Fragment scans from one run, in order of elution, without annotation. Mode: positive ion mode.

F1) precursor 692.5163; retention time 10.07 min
{105.073=10% | 119.092=7% | 179.183=7% | 207.177=6% | 227.124=9% | 291.117=8% | 381.289=8% | 479.271=9% | 481.243=28% | 482.243=9% | 516.490=7% | 535.330=100% | 536.338=38% | 537.307=17% | 537.346=16% | 591.387=39% | 592.396=43% | 593.377=24% | 647.448=28% | 648.454=15% | 649.435=14% | 689.492=7%}

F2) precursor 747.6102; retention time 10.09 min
{102.079=3% | 121.099=3% | 150.068=3% | 150.111=4% | 179.068=3% | 184.070=4% | 189.160=2% | 231.213=3% | 239.241=2% | 263.197=3% | 265.256=4% | 341.303=3% | 365.179=3% | 493.340=4% | 503.301=3% | 505.351=3% | 547.421=3% | 576.479=3% | 605.547=3% | 745.526=4% | 745.601=3% | 747.614=100%}

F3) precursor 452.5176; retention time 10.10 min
{99.114=2% | 109.104=3% | 109.123=3% | 123.121=3% | 169.161=2% | 200.240=4% | 228.259=2% | 284.336=3% | 285.822=2% | 300.293=2% | 300.325=22% | 301.327=3% | 316.804=3% | 323.351=2% | 340.388=2% | 356.390=4% | 379.267=3% | 384.422=2% | 450.457=2% | 452.517=100%}

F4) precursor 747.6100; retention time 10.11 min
{123.082=9% | 139.082=7% | 147.139=8% | 151.111=7% | 157.090=8% | 163.145=11% | 173.126=7% | 183.109=9% | 317.219=9% | 373.764=8% | 417.374=6% | 433.311=14% | 436.338=11% | 447.311=7% | 467.368=7% | 492.389=7% | 573.481=9% | 591.385=7% | 605.573=9% | 657.443=6% | 745.603=11% | 747.607=100%}

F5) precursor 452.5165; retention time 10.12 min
{144.177=2% | 228.272=2% | 267.267=3% | 282.311=2% | 292.156=2% | 296.288=2% | 299.314=2% | 300.324=17% | 301.330=2% | 335.343=2% | 356.401=5% | 394.208=2% | 437.289=2% | 450.236=2% | 452.516=100%}

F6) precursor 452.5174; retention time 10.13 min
{97.097=2% | 127.114=2% | 159.117=2% | 176.115=3% | 200.240=5% | 226.253=2% | 282.285=2% | 282.312=3% | 284.335=4% | 300.326=22% | 304.207=2% | 336.825=3% | 352.390=2% | 356.387=4% | 385.424=2% | 392.203=2% | 450.467=3% | 452.517=100%}

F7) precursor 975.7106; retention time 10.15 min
{265.141=16% | 489.349=18% | 501.355=33% | 683.485=24% | 684.485=21% | 685.465=86% | 686.463=54% | 699.474=40% | 701.476=19% | 713.497=25% | 725.502=22% | 801.586=37% | 802.585=25% | 811.574=28% | 813.585=22% | 815.597=31% | 816.610=26% | 829.618=22% | 845.568=42% | 846.580=26% | 887.619=23% | 975.714=100%}

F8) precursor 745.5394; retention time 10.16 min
{184.075=7% | 247.127=11% | 301.140=6% | 335.218=23% | 356.224=4% | 378.334=5% | 389.247=5% | 433.306=100% | 434.306=27% | 453.341=7% | 492.318=19% | 505.319=7% | 510.324=7% | 524.315=10% | 605.545=6% | 616.438=7% | 657.447=27% | 658.449=15% | 659.455=4% | 727.513=6% | 743.592=4% | 745.531=5%}

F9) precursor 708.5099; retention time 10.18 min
{439.201=19% | 495.262=95% | 496.267=31% | 497.271=6% | 551.326=100% | 552.330=39% | 553.332=7% | 607.390=96% | 608.392=35% | 609.393=8% | 663.451=59% | 664.454=27% | 665.459=8%}

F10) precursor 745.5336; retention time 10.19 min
{159.118=6% | 185.089=6% | 222.119=8% | 307.171=6% | 333.208=8% | 335.218=9% | 363.219=6% | 368.243=7% | 378.325=8% | 379.336=8% | 433.305=100% | 434.312=17% | 505.328=21% | 551.318=7% | 561.388=7% | 616.449=30% | 617.468=8% | 657.441=6% | 685.444=7% | 687.431=7% | 728.528=6% | 745.533=14%}

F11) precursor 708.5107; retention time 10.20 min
{439.202=18% | 440.205=4% | 495.265=92% | 496.268=29% | 497.272=5% | 551.327=100% | 552.331=35% | 553.333=7% | 607.390=85% | 608.394=34% | 609.397=8% | 663.453=53% | 664.456=23% | 665.460=6%}

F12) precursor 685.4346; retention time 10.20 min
{685.435=100%}

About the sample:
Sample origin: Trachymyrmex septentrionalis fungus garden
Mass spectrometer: maXis
Treatment: PBS control
Material: fungus garden
Time: day 4
Extract: dichloromethane:methanol 2:1
Title: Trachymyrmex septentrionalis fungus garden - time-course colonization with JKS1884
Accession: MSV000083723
